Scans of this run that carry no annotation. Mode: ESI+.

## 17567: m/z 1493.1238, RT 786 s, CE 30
#Ion m/z;rel. int.
1415.357;3
787.608;5
696.974;3
670.725;2
525.986;3
270.290;2
186.078;5
185.077;15
184.073;100

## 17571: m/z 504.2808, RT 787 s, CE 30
#Ion m/z;rel. int.
119.583;96
113.694;89
68.025;100
54.833;91

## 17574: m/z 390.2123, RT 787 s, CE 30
#Ion m/z;rel. int.
199.437;17
149.023;100
111.876;19
104.275;18
84.815;18
61.439;17
58.022;17

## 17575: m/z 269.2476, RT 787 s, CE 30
#Ion m/z;rel. int.
234.679;83
207.918;87
162.268;100
156.486;85
131.032;74
102.484;90
91.915;86
85.498;86
75.809;79
67.758;82

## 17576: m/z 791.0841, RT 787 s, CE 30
#Ion m/z;rel. int.
708.179;3
563.511;3
415.494;2
187.172;2
187.081;10
186.078;42
185.077;47
184.073;100
129.891;2
125.001;3
89.059;2
86.096;5

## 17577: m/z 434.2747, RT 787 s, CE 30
#Ion m/z;rel. int.
359.313;94
314.723;100
259.773;90
84.072;87
53.943;85

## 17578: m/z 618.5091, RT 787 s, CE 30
#Ion m/z;rel. int.
374.990;94
320.085;100
296.717;100
131.032;94
103.082;99

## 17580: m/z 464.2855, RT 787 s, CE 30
#Ion m/z;rel. int.
105.943;95
82.010;100
71.153;84

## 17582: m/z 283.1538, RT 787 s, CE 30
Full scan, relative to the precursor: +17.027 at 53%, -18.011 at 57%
#Ion m/z;rel. int.
244.933;87
124.792;73
124.381;75
101.708;72
92.845;73
54.732;100
54.373;85

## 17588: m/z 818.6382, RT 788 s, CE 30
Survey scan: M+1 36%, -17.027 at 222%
#Ion m/z;rel. int.
760.591;8
639.181;5
622.066;5
530.051;4
239.760;5
184.073;100
146.906;4

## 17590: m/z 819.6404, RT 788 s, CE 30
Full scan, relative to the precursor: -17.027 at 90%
#Ion m/z;rel. int.
761.507;20
637.518;55
615.538;20
260.916;9
239.797;10
185.077;12
184.073;100
146.981;64
105.090;9
86.096;14

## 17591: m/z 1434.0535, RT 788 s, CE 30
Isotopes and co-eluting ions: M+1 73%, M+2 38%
#Ion m/z;rel. int.
790.154;11
615.263;11
590.522;79
589.518;100
573.991;9
564.507;69
563.501;84

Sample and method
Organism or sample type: Caenorhabditis elegans
Acquired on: Thermo Orbitrap ID-X Tribrid
Method: positive mode lipidomics, C18
Material: whole worms (day 1 adults)
Genotype: wild type
Time: day 1 adult
Medium: NGM plates with OP50, 51 mM NaCl
Sample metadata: sample source: C.Elegans tissue
Title: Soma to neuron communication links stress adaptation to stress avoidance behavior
